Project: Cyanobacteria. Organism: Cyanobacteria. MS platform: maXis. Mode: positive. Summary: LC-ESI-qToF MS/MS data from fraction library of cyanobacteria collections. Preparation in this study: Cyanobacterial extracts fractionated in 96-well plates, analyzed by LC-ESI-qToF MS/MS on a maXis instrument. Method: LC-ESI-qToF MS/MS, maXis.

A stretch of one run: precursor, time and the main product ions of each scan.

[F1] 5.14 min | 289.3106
mz:99.0461, ab:35
mz:125.9582, ab:24
mz:130.1229, ab:33
mz:131.0846, ab:22
mz:133.1037, ab:26
mz:140.1023, ab:30
mz:144.1009, ab:85
mz:145.0961, ab:27
mz:150.8265, ab:28
mz:154.0789, ab:30
mz:156.1007, ab:26
mz:158.1181, ab:35
mz:160.1309, ab:27
mz:183.1114, ab:26
mz:186.9298, ab:29
mz:189.1643, ab:24
mz:200.0794, ab:37
mz:210.0820, ab:36
mz:214.9224, ab:24
mz:245.1114, ab:30
mz:246.9295, ab:28
mz:247.1319, ab:22
mz:260.1160, ab:32
mz:273.2157, ab:89
mz:277.0326, ab:25
mz:281.9819, ab:25
mz:287.1600, ab:100

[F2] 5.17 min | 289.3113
mz:107.0483, ab:36
mz:118.9619, ab:26
mz:123.1162, ab:33
mz:128.1062, ab:24
mz:140.1116, ab:34
mz:144.1007, ab:23
mz:147.8215, ab:26
mz:155.0310, ab:37
mz:158.1130, ab:25
mz:161.0990, ab:25
mz:168.1465, ab:22
mz:176.0596, ab:37
mz:179.1378, ab:28
mz:183.0655, ab:29
mz:199.0815, ab:41
mz:206.9418, ab:26
mz:219.0986, ab:27
mz:227.0830, ab:24
mz:229.0691, ab:26
mz:245.0663, ab:24
mz:247.1297, ab:64
mz:248.1281, ab:29
mz:248.2002, ab:43
mz:248.9708, ab:30
mz:249.1539, ab:38
mz:249.9145, ab:26
mz:254.0707, ab:27
mz:255.1787, ab:24
mz:255.2200, ab:37
mz:269.1419, ab:22
mz:273.2139, ab:71
mz:274.2116, ab:28
mz:286.2473, ab:23
mz:287.1029, ab:22
mz:287.1655, ab:100
mz:287.3077, ab:27

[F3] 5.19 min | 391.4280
mz:55.9976, ab:10
mz:117.0684, ab:10
mz:126.1008, ab:12
mz:129.0697, ab:12
mz:147.0823, ab:12
mz:148.0390, ab:10
mz:149.0195, ab:23
mz:157.0637, ab:10
mz:166.0374, ab:14
mz:167.0293, ab:12
mz:189.0893, ab:24
mz:195.0954, ab:11
mz:203.1382, ab:11
mz:205.0762, ab:18
mz:208.1710, ab:13
mz:224.1123, ab:11
mz:237.1443, ab:17
mz:249.1469, ab:54
mz:250.1510, ab:17
mz:263.1370, ab:11
mz:285.1807, ab:14
mz:293.1138, ab:12
mz:303.1986, ab:12
mz:304.1996, ab:23
mz:305.1803, ab:11
mz:315.1987, ab:35
mz:331.1934, ab:11
mz:344.3810, ab:12
mz:345.2046, ab:19
mz:347.1944, ab:10
mz:349.1968, ab:14
mz:373.2340, ab:39
mz:374.2404, ab:20
mz:374.2814, ab:10
mz:375.2561, ab:11
mz:389.2263, ab:100

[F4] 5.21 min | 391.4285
mz:113.0594, ab:16
mz:115.0386, ab:11
mz:135.0822, ab:10
mz:140.1607, ab:11
mz:161.0959, ab:17
mz:163.0691, ab:10
mz:175.1074, ab:10
mz:189.0871, ab:18
mz:192.1441, ab:10
mz:196.1136, ab:12
mz:208.1421, ab:11
mz:217.1234, ab:11
mz:235.1791, ab:12
mz:236.1316, ab:10
mz:237.1436, ab:41
mz:238.1520, ab:11
mz:247.1667, ab:11
mz:249.1461, ab:47
mz:250.1573, ab:17
mz:277.1342, ab:10
mz:279.1662, ab:18
mz:281.1562, ab:14
mz:291.1989, ab:10
mz:295.9508, ab:11
mz:297.1802, ab:15
mz:304.2026, ab:28
mz:307.1913, ab:10
mz:315.1948, ab:27
mz:331.1933, ab:13
mz:333.2065, ab:11
mz:345.2005, ab:25
mz:349.1959, ab:32
mz:373.2362, ab:41
mz:374.2408, ab:34
mz:389.1718, ab:10
mz:389.2312, ab:100

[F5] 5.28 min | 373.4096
mz:99.0774, ab:22
mz:119.0831, ab:21
mz:127.0564, ab:22
mz:133.0826, ab:30
mz:133.9792, ab:26
mz:145.0980, ab:24
mz:158.9642, ab:32
mz:167.0874, ab:25
mz:167.1157, ab:36
mz:175.1522, ab:26
mz:179.1293, ab:26
mz:194.0767, ab:26
mz:205.1136, ab:28
mz:208.1421, ab:26
mz:239.1745, ab:25
mz:255.1748, ab:28
mz:268.2606, ab:27
mz:283.1414, ab:22
mz:293.2139, ab:100
mz:294.2113, ab:25
mz:295.2052, ab:22
mz:297.1844, ab:50
mz:297.9233, ab:23
mz:313.1811, ab:24
mz:315.9122, ab:22
mz:331.2263, ab:31
mz:333.2119, ab:28
mz:335.2233, ab:29
mz:339.2312, ab:24
mz:352.9435, ab:30
mz:355.1559, ab:23
mz:355.2277, ab:28
mz:369.1565, ab:24
mz:370.3463, ab:24
mz:371.1607, ab:49
mz:371.2219, ab:86

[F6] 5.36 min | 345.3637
mz:95.0479, ab:9
mz:105.0690, ab:8
mz:125.0598, ab:11
mz:149.0917, ab:9
mz:163.1127, ab:11
mz:165.0904, ab:19
mz:169.1981, ab:12
mz:171.1006, ab:9
mz:173.1258, ab:10
mz:189.1340, ab:11
mz:193.1166, ab:13
mz:195.1180, ab:9
mz:201.0512, ab:12
mz:202.9514, ab:11
mz:206.0840, ab:9
mz:212.1544, ab:10
mz:217.0097, ab:10
mz:217.1563, ab:8
mz:235.1279, ab:9
mz:237.1640, ab:12
mz:255.0801, ab:11
mz:260.1766, ab:10
mz:265.1810, ab:9
mz:267.2228, ab:9
mz:269.1059, ab:9
mz:273.1808, ab:9
mz:274.1898, ab:11
mz:286.0587, ab:12
mz:291.1955, ab:38
mz:292.2021, ab:31
mz:303.1725, ab:9
mz:310.2085, ab:9
mz:313.7103, ab:9
mz:333.2411, ab:10
mz:334.2450, ab:28
mz:343.1870, ab:100

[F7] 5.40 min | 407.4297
mz:134.9994, ab:22
mz:146.0321, ab:22
mz:155.0831, ab:22
mz:161.0990, ab:27
mz:191.0995, ab:24
mz:195.0954, ab:30
mz:195.1320, ab:21
mz:209.1485, ab:26
mz:235.0608, ab:20
mz:237.1453, ab:100
mz:237.2101, ab:22
mz:257.2104, ab:20
mz:261.1403, ab:22
mz:263.1599, ab:36
mz:265.1131, ab:20
mz:268.1147, ab:22
mz:277.1800, ab:23
mz:283.1656, ab:32
mz:289.1798, ab:28
mz:293.1859, ab:27
mz:305.1716, ab:91
mz:317.1308, ab:36
mz:319.1926, ab:21
mz:331.1855, ab:41
mz:332.1921, ab:36
mz:348.3287, ab:20
mz:360.8864, ab:33
mz:361.1968, ab:51
mz:362.2067, ab:44
mz:363.1818, ab:23
mz:369.2050, ab:26
mz:373.2374, ab:25
mz:388.2757, ab:38
mz:397.2267, ab:22
mz:404.2100, ab:20
mz:405.2240, ab:46

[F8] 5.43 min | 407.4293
mz:111.0161, ab:28
mz:112.9678, ab:25
mz:133.1060, ab:26
mz:161.1041, ab:24
mz:173.0605, ab:25
mz:178.0531, ab:22
mz:183.1222, ab:22
mz:195.0981, ab:61
mz:203.0698, ab:22
mz:207.1029, ab:25
mz:208.9818, ab:22
mz:215.0478, ab:30
mz:219.0974, ab:22
mz:221.1147, ab:24
mz:227.1401, ab:28
mz:231.1426, ab:30
mz:237.1449, ab:100
mz:241.1270, ab:28
mz:249.1519, ab:25
mz:262.0351, ab:22
mz:263.1613, ab:37
mz:277.1768, ab:39
mz:287.1679, ab:22
mz:291.1603, ab:30
mz:305.1721, ab:69
mz:332.1943, ab:39
mz:342.8661, ab:22
mz:348.9047, ab:26
mz:349.2381, ab:31
mz:361.1937, ab:46
mz:362.2055, ab:34
mz:363.2186, ab:22
mz:373.2356, ab:24
mz:374.2515, ab:27
mz:389.2264, ab:35
mz:390.2360, ab:24

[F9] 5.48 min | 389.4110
mz:132.9706, ab:13
mz:141.0672, ab:20
mz:142.0803, ab:15
mz:149.0263, ab:14
mz:167.0648, ab:18
mz:175.0702, ab:18
mz:205.0703, ab:12
mz:208.1411, ab:18
mz:209.1535, ab:14
mz:219.1399, ab:13
mz:227.1102, ab:14
mz:232.9975, ab:13
mz:234.9909, ab:14
mz:237.1420, ab:17
mz:265.1401, ab:26
mz:266.1412, ab:18
mz:277.1849, ab:13
mz:279.1599, ab:14
mz:283.1658, ab:14
mz:297.1832, ab:13
mz:303.1929, ab:91
mz:304.1988, ab:28
mz:315.1935, ab:18
mz:317.2128, ab:15
mz:319.1849, ab:21
mz:327.2082, ab:13
mz:331.1814, ab:20
mz:333.2023, ab:13
mz:341.6736, ab:13
mz:345.2018, ab:100
mz:346.2078, ab:18
mz:347.1790, ab:16
mz:349.2007, ab:19
mz:373.2359, ab:39
mz:374.3094, ab:13
mz:387.2137, ab:67

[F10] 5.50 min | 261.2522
mz:101.9480, ab:31
mz:107.0916, ab:43
mz:133.0670, ab:45
mz:134.9393, ab:34
mz:155.0014, ab:31
mz:163.1093, ab:31
mz:166.9465, ab:31
mz:173.0710, ab:50
mz:175.0317, ab:31
mz:180.9559, ab:42
mz:189.0192, ab:40
mz:192.9592, ab:33
mz:199.1362, ab:35
mz:203.1132, ab:46
mz:204.0699, ab:46
mz:206.0871, ab:33
mz:210.9364, ab:47
mz:219.1091, ab:28
mz:220.9314, ab:30
mz:237.1030, ab:43
mz:243.1300, ab:36
mz:251.0388, ab:33
mz:258.2709, ab:30
mz:259.1234, ab:71
mz:259.2798, ab:100

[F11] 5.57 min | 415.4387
mz:137.0529, ab:21
mz:161.1015, ab:23
mz:175.0948, ab:22
mz:185.1198, ab:27
mz:192.1079, ab:83
mz:195.1041, ab:27
mz:199.1544, ab:22
mz:205.1084, ab:24
mz:208.1054, ab:22
mz:227.1430, ab:34
mz:229.1179, ab:47
mz:230.1604, ab:26
mz:233.1152, ab:19
mz:273.1474, ab:30
mz:281.9115, ab:20
mz:284.1709, ab:22
mz:287.1333, ab:23
mz:287.1872, ab:21
mz:288.1713, ab:56
mz:291.1540, ab:35
mz:309.1427, ab:26
mz:322.8571, ab:21
mz:328.2128, ab:44
mz:340.1012, ab:22
mz:355.2011, ab:23
mz:369.2052, ab:88
mz:370.2092, ab:70
mz:371.1795, ab:21
mz:373.2065, ab:31
mz:379.2794, ab:20
mz:384.1070, ab:24
mz:386.2310, ab:21
mz:397.2434, ab:39
mz:398.2403, ab:22
mz:413.2233, ab:100
mz:413.2715, ab:31

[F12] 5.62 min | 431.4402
mz:98.9866, ab:13
mz:109.0646, ab:16
mz:121.0958, ab:15
mz:143.0446, ab:14
mz:147.0363, ab:14
mz:156.9368, ab:16
mz:181.0826, ab:100
mz:185.0926, ab:15
mz:205.0827, ab:26
mz:210.0817, ab:13
mz:221.1111, ab:28
mz:226.9524, ab:14
mz:233.1108, ab:19
mz:245.1143, ab:18
mz:247.1277, ab:13
mz:249.1033, ab:27
mz:261.1627, ab:14
mz:262.1507, ab:14
mz:264.0482, ab:15
mz:271.0906, ab:15
mz:285.1442, ab:16
mz:287.1264, ab:15
mz:289.2000, ab:15
mz:327.1944, ab:16
mz:338.1263, ab:13
mz:356.2337, ab:16
mz:365.3219, ab:16
mz:370.1711, ab:15
mz:371.2206, ab:14
mz:385.1329, ab:13
mz:391.1535, ab:14
mz:391.2361, ab:21
mz:400.2480, ab:15
mz:413.2361, ab:27
mz:413.2885, ab:15
mz:414.2445, ab:16

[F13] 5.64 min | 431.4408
mz:133.1037, ab:22
mz:136.0185, ab:22
mz:147.0413, ab:24
mz:181.0835, ab:100
mz:200.1216, ab:24
mz:207.9793, ab:27
mz:208.1141, ab:22
mz:209.0806, ab:44
mz:215.1791, ab:25
mz:227.1761, ab:22
mz:229.0481, ab:35
mz:231.1032, ab:25
mz:232.1509, ab:24
mz:233.1145, ab:42
mz:237.1047, ab:27
mz:239.1046, ab:22
mz:243.1024, ab:23
mz:245.1163, ab:53
mz:253.1014, ab:34
mz:255.1319, ab:42
mz:256.1459, ab:41
mz:273.1435, ab:53
mz:283.0687, ab:30
mz:331.1679, ab:27
mz:335.2172, ab:24
mz:342.1334, ab:23
mz:345.1714, ab:34
mz:354.0332, ab:28
mz:355.1834, ab:34
mz:385.1993, ab:35
mz:387.1233, ab:24
mz:391.1185, ab:24
mz:413.2296, ab:49
mz:414.2321, ab:28
mz:429.2070, ab:32
mz:429.2557, ab:31

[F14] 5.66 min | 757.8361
mz:112.0435, ab:5
mz:175.0817, ab:7
mz:195.1070, ab:7
mz:213.1091, ab:5
mz:226.9543, ab:4
mz:237.1391, ab:4
mz:249.1510, ab:4
mz:264.9901, ab:5
mz:269.8606, ab:5
mz:331.9686, ab:4
mz:343.1904, ab:10
mz:350.9069, ab:4
mz:355.1946, ab:5
mz:366.1974, ab:5
mz:373.2295, ab:13
mz:389.2299, ab:100
mz:390.2331, ab:46
mz:391.2395, ab:7
mz:393.2658, ab:4
mz:393.2934, ab:4
mz:396.2819, ab:5
mz:405.2112, ab:5
mz:407.2380, ab:8
mz:409.1817, ab:4
mz:409.2541, ab:5
mz:415.2505, ab:4
mz:421.2462, ab:5
mz:431.2396, ab:4
mz:476.1413, ab:4
mz:495.2531, ab:4
mz:527.3110, ab:4
mz:537.2946, ab:4
mz:574.8546, ab:5
mz:669.3992, ab:5
mz:692.8365, ab:4
mz:742.3968, ab:4

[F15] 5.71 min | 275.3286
mz:93.0683, ab:8
mz:95.0889, ab:8
mz:105.0679, ab:8
mz:111.0769, ab:14
mz:111.1168, ab:8
mz:113.0905, ab:8
mz:119.0879, ab:10
mz:121.1039, ab:16
mz:123.1170, ab:13
mz:131.0869, ab:12
mz:135.0781, ab:39
mz:136.0835, ab:11
mz:145.0977, ab:14
mz:147.1152, ab:18
mz:149.0961, ab:12
mz:167.1446, ab:14
mz:171.1161, ab:34
mz:175.1186, ab:8
mz:181.1209, ab:30
mz:185.0197, ab:9
mz:187.1433, ab:11
mz:188.1149, ab:9
mz:189.1254, ab:18
mz:191.1418, ab:100
mz:192.1442, ab:19
mz:196.9734, ab:8
mz:197.0460, ab:12
mz:199.1499, ab:30
mz:201.1243, ab:27
mz:211.0780, ab:9
mz:215.1767, ab:9
mz:217.1608, ab:19
mz:218.1577, ab:8
mz:239.1790, ab:24
mz:257.1872, ab:31
mz:273.1914, ab:8

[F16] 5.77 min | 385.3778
mz:109.0628, ab:43
mz:137.0973, ab:100
mz:147.0390, ab:57
mz:147.0776, ab:47
mz:158.9122, ab:54
mz:159.0803, ab:38
mz:163.0749, ab:45
mz:164.1003, ab:43
mz:171.9996, ab:55
mz:180.0980, ab:42
mz:187.0704, ab:68
mz:193.1584, ab:46
mz:199.1154, ab:40
mz:203.0651, ab:40
mz:210.1167, ab:51
mz:215.1676, ab:44
mz:221.1534, ab:40
mz:223.0955, ab:73
mz:223.1163, ab:62
mz:233.1191, ab:47
mz:237.0307, ab:51
mz:237.1491, ab:42
mz:239.1078, ab:40
mz:245.1414, ab:45
mz:253.1807, ab:38
mz:261.1889, ab:38
mz:263.1701, ab:48
mz:285.0808, ab:46
mz:289.1691, ab:49
mz:296.1575, ab:55
mz:305.2029, ab:41
mz:310.2074, ab:43
mz:347.1938, ab:67
mz:349.2317, ab:56
mz:367.2148, ab:66
mz:370.2692, ab:49

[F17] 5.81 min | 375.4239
mz:131.1236, ab:4
mz:139.1129, ab:3
mz:147.1194, ab:5
mz:149.0945, ab:4
mz:150.8146, ab:4
mz:155.0834, ab:3
mz:160.0858, ab:3
mz:165.0909, ab:4
mz:169.0990, ab:6
mz:177.0898, ab:3
mz:183.0821, ab:3
mz:183.1171, ab:3
mz:197.0910, ab:4
mz:201.1590, ab:3
mz:203.1057, ab:4
mz:205.1146, ab:6
mz:214.1331, ab:4
mz:215.1416, ab:5
mz:218.1284, ab:3
mz:219.1345, ab:3
mz:247.1769, ab:4
mz:276.1992, ab:3
mz:284.3091, ab:3
mz:295.1658, ab:7
mz:297.2373, ab:4
mz:299.2034, ab:4
mz:301.1826, ab:4
mz:313.1796, ab:5
mz:315.1470, ab:3
mz:317.2063, ab:4
mz:318.2060, ab:3
mz:331.1811, ab:5
mz:333.2101, ab:3
mz:337.2644, ab:4
mz:356.9711, ab:4
mz:373.2347, ab:100

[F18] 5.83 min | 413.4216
mz:78.9592, ab:27
mz:109.1002, ab:22
mz:145.1058, ab:26
mz:155.0858, ab:27
mz:161.0589, ab:24
mz:171.1241, ab:28
mz:173.0790, ab:22
mz:193.0866, ab:27
mz:223.1313, ab:22
mz:227.1078, ab:46
mz:232.1512, ab:25
mz:232.9248, ab:24
mz:233.1148, ab:57
mz:234.1075, ab:21
mz:235.1345, ab:27
mz:237.1462, ab:23
mz:267.1356, ab:100
mz:268.1378, ab:51
mz:269.1517, ab:53
mz:289.1397, ab:45
mz:293.2103, ab:22
mz:319.2358, ab:27
mz:329.1454, ab:25
mz:329.1706, ab:28
mz:333.2035, ab:28
mz:353.1769, ab:29
mz:363.1887, ab:21
mz:367.1788, ab:33
mz:371.1647, ab:35
mz:371.2538, ab:24
mz:376.2618, ab:24
mz:377.1559, ab:23
mz:395.2120, ab:35
mz:396.2705, ab:21
mz:409.3633, ab:22
mz:411.3394, ab:21

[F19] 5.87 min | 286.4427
mz:137.1346, ab:100
mz:140.9798, ab:65
mz:169.0224, ab:87
mz:173.1392, ab:69
mz:178.1595, ab:67
mz:195.1349, ab:78
mz:199.1322, ab:69
mz:202.0090, ab:89
mz:207.1277, ab:87
mz:211.0955, ab:74
mz:212.1171, ab:98
mz:220.9315, ab:70
mz:225.0820, ab:67
mz:225.1805, ab:74
mz:229.1055, ab:70
mz:229.1627, ab:89
mz:231.1458, ab:74
mz:245.9738, ab:81
mz:247.1266, ab:69
mz:267.2232, ab:78
mz:283.0421, ab:81
mz:284.3322, ab:87

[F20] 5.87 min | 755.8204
mz:147.0414, ab:5
mz:185.0956, ab:4
mz:187.0741, ab:6
mz:198.8095, ab:5
mz:208.1373, ab:5
mz:222.0478, ab:4
mz:229.0814, ab:6
mz:237.1430, ab:13
mz:241.0716, ab:5
mz:275.2045, ab:5
mz:285.1850, ab:5
mz:303.1915, ab:4
mz:305.0326, ab:5
mz:308.8947, ab:5
mz:312.0990, ab:5
mz:329.1626, ab:5
mz:339.0750, ab:6
mz:343.1859, ab:19
mz:343.2397, ab:5
mz:347.1844, ab:4
mz:357.9185, ab:5
mz:371.1829, ab:6
mz:371.2255, ab:5
mz:372.2136, ab:6
mz:373.2372, ab:15
mz:381.2080, ab:4
mz:385.1961, ab:4
mz:389.2296, ab:100
mz:390.2327, ab:44
mz:391.2336, ab:10
mz:392.9308, ab:5
mz:393.2582, ab:6
mz:619.8651, ab:5
mz:664.1646, ab:5
mz:691.9784, ab:5
mz:739.2707, ab:5

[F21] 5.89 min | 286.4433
mz:117.0902, ab:41
mz:143.1067, ab:49
mz:144.1008, ab:38
mz:155.1005, ab:48
mz:172.9585, ab:34
mz:207.1359, ab:41
mz:209.0567, ab:39
mz:213.0394, ab:38
mz:220.9344, ab:44
mz:225.1416, ab:35
mz:229.2379, ab:40
mz:240.0932, ab:46
mz:241.1147, ab:46
mz:244.1610, ab:47
mz:247.1303, ab:75
mz:250.1349, ab:52
mz:268.1573, ab:39
mz:268.2583, ab:34
mz:269.1845, ab:33
mz:270.1353, ab:48
mz:271.1696, ab:33
mz:283.1591, ab:33
mz:284.2952, ab:100

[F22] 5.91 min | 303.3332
mz:91.0544, ab:48
mz:122.0128, ab:35
mz:145.1032, ab:43
mz:151.1076, ab:34
mz:166.9748, ab:44
mz:196.9594, ab:41
mz:202.8694, ab:38
mz:222.1662, ab:39
mz:223.1221, ab:35
mz:247.1326, ab:32
mz:251.8969, ab:32
mz:261.1491, ab:92
mz:263.0957, ab:33
mz:263.9192, ab:34
mz:266.9141, ab:37
mz:285.1041, ab:34
mz:285.1848, ab:41
mz:297.1030, ab:39
mz:301.1271, ab:81
mz:301.1729, ab:100
mz:301.2069, ab:40

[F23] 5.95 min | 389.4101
mz:107.0877, ab:9
mz:109.0629, ab:9
mz:119.0860, ab:9
mz:136.0513, ab:11
mz:143.1093, ab:10
mz:146.0710, ab:8
mz:151.1104, ab:8
mz:153.0831, ab:8
mz:157.0993, ab:9
mz:159.0831, ab:14
mz:189.0880, ab:9
mz:205.0606, ab:9
mz:206.0561, ab:9
mz:208.1375, ab:10
mz:231.1387, ab:9
mz:251.1307, ab:9
mz:260.1389, ab:8
mz:269.0643, ab:8
mz:273.1821, ab:9
mz:293.1697, ab:9
mz:303.1901, ab:17
mz:304.2586, ab:11
mz:313.1840, ab:11
mz:315.1892, ab:13
mz:333.1982, ab:9
mz:334.2169, ab:14
mz:341.1266, ab:8
mz:343.1853, ab:100
mz:344.1898, ab:13
mz:346.2163, ab:8
mz:347.1906, ab:11
mz:355.2516, ab:11
mz:371.2178, ab:14
mz:372.2276, ab:18
mz:374.2678, ab:8
mz:387.2133, ab:62

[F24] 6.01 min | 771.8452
mz:225.1628, ab:51
mz:232.9279, ab:59
mz:235.0613, ab:60
mz:286.0628, ab:67
mz:286.9013, ab:73
mz:294.1104, ab:59
mz:296.1167, ab:49
mz:297.9134, ab:51
mz:303.1954, ab:100
mz:313.1370, ab:60
mz:332.1431, ab:52
mz:346.1384, ab:64
mz:361.1216, ab:48
mz:371.1871, ab:53
mz:377.2758, ab:58
mz:402.8963, ab:52
mz:403.1998, ab:75
mz:406.2056, ab:51
mz:407.2356, ab:53
mz:431.9140, ab:53
mz:435.3070, ab:67
mz:439.1509, ab:71
mz:440.1271, ab:52
mz:447.9079, ab:55
mz:455.2559, ab:60
mz:477.2628, ab:49
mz:480.9513, ab:53
mz:487.5008, ab:64
mz:489.1758, ab:56
mz:491.1865, ab:42
mz:495.1255, ab:96
mz:613.2952, ab:55
mz:638.0521, ab:49
mz:690.1798, ab:55
mz:697.0754, ab:69
mz:741.1767, ab:66

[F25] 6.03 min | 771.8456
mz:95.0483, ab:45
mz:135.0022, ab:46
mz:189.0582, ab:64
mz:204.9810, ab:54
mz:237.1436, ab:54
mz:249.1518, ab:46
mz:265.1692, ab:69
mz:268.7253, ab:65
mz:277.1824, ab:56
mz:279.0571, ab:50
mz:303.1914, ab:100
mz:317.0045, ab:49
mz:318.1780, ab:50
mz:323.1229, ab:46
mz:351.1429, ab:55
mz:383.1771, ab:46
mz:397.0876, ab:56
mz:405.2405, ab:46
mz:408.9738, ab:50
mz:424.9142, ab:58
mz:493.1229, ab:50
mz:525.1083, ab:47
mz:571.2797, ab:58
mz:590.3093, ab:55
mz:598.7647, ab:50
mz:673.4586, ab:47
mz:705.7866, ab:49
mz:727.1675, ab:50
mz:734.7680, ab:59

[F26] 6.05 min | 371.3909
mz:117.0676, ab:8
mz:129.0676, ab:12
mz:141.0662, ab:9
mz:149.0969, ab:10
mz:154.0791, ab:10
mz:165.0678, ab:8
mz:166.0944, ab:9
mz:168.0901, ab:10
mz:181.0954, ab:8
mz:186.1040, ab:13
mz:213.1355, ab:9
mz:219.1197, ab:10
mz:224.0893, ab:11
mz:239.0619, ab:10
mz:239.1665, ab:9
mz:242.1510, ab:8
mz:269.1163, ab:11
mz:283.2651, ab:10
mz:289.0992, ab:8
mz:290.2268, ab:12
mz:290.9695, ab:9
mz:291.2038, ab:10
mz:296.1783, ab:8
mz:303.1927, ab:100
mz:309.2132, ab:10
mz:313.1721, ab:16
mz:315.2069, ab:11
mz:329.1688, ab:12
mz:330.1864, ab:12
mz:340.2119, ab:10
mz:347.2052, ab:8
mz:355.2364, ab:10
mz:355.2776, ab:9
mz:368.7226, ab:9
mz:369.2062, ab:11
mz:369.3063, ab:13

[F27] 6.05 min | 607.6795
mz:173.0764, ab:2
mz:216.9223, ab:2
mz:229.0966, ab:2
mz:236.0842, ab:2
mz:239.0865, ab:2
mz:241.0007, ab:2
mz:264.9290, ab:1
mz:270.0669, ab:2
mz:285.1452, ab:1
mz:286.1484, ab:1
mz:287.6937, ab:1
mz:298.9237, ab:1
mz:301.1390, ab:2
mz:303.1921, ab:48
mz:304.1935, ab:16
mz:305.1734, ab:2
mz:305.2006, ab:5
mz:306.0865, ab:2
mz:315.1857, ab:2
mz:325.0707, ab:2
mz:326.1944, ab:2
mz:326.8235, ab:2
mz:327.1926, ab:100
mz:328.1955, ab:31
mz:328.2602, ab:2
mz:329.2015, ab:6
mz:330.2928, ab:1
mz:330.7789, ab:1
mz:377.1327, ab:1
mz:403.2517, ab:2
mz:487.0088, ab:2
mz:510.1747, ab:2
mz:525.9968, ab:2
mz:605.3881, ab:2

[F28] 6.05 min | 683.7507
mz:128.9523, ab:56
mz:163.0775, ab:50
mz:189.0332, ab:51
mz:214.0136, ab:43
mz:247.0579, ab:50
mz:253.0669, ab:40
mz:258.1690, ab:59
mz:261.1473, ab:51
mz:271.1568, ab:70
mz:275.0694, ab:51
mz:303.1927, ab:100
mz:319.0048, ab:48
mz:319.1612, ab:48
mz:325.1604, ab:47
mz:327.1945, ab:51
mz:351.2167, ab:44
mz:375.2419, ab:44
mz:376.2562, ab:44
mz:377.2293, ab:57
mz:377.2597, ab:41
mz:378.1612, ab:40
mz:380.2804, ab:50
mz:401.2698, ab:28
mz:407.0159, ab:41
mz:407.2433, ab:67
mz:506.1249, ab:70
mz:576.3016, ab:48
mz:582.8058, ab:44
mz:590.2211, ab:52
mz:615.0503, ab:42
mz:681.4630, ab:40

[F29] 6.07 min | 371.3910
mz:119.0837, ab:35
mz:132.0547, ab:43
mz:135.0367, ab:45
mz:145.0124, ab:44
mz:145.0723, ab:49
mz:148.1219, ab:38
mz:149.0192, ab:34
mz:156.9871, ab:43
mz:171.1138, ab:38
mz:176.0758, ab:52
mz:200.1500, ab:36
mz:217.0806, ab:33
mz:225.1270, ab:36
mz:268.1707, ab:39
mz:274.9474, ab:43
mz:278.1700, ab:35
mz:286.0258, ab:33
mz:291.1853, ab:43
mz:295.1862, ab:42
mz:296.0653, ab:35
mz:297.1721, ab:35
mz:303.1938, ab:100
mz:309.8503, ab:42
mz:313.1768, ab:34
mz:315.1787, ab:45
mz:323.2261, ab:35
mz:325.1798, ab:36
mz:329.1688, ab:90
mz:331.1777, ab:44
mz:331.2300, ab:34
mz:360.1921, ab:46
mz:369.1946, ab:44
mz:369.3215, ab:41

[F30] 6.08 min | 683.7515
mz:226.9474, ab:29
mz:232.1028, ab:33
mz:237.1493, ab:31
mz:257.1439, ab:31
mz:290.9153, ab:30
mz:293.1320, ab:36
mz:303.1816, ab:43
mz:305.0120, ab:45
mz:311.2072, ab:33
mz:327.1923, ab:100
mz:328.1990, ab:29
mz:335.1227, ab:24
mz:375.2497, ab:36
mz:377.2663, ab:55
mz:379.2431, ab:36
mz:403.2520, ab:37
mz:404.2032, ab:34
mz:405.2158, ab:35
mz:407.2448, ab:33
mz:408.2572, ab:30
mz:420.2185, ab:31
mz:442.2960, ab:33
mz:598.3159, ab:33
mz:607.9070, ab:30
mz:680.5079, ab:37
mz:681.9151, ab:31
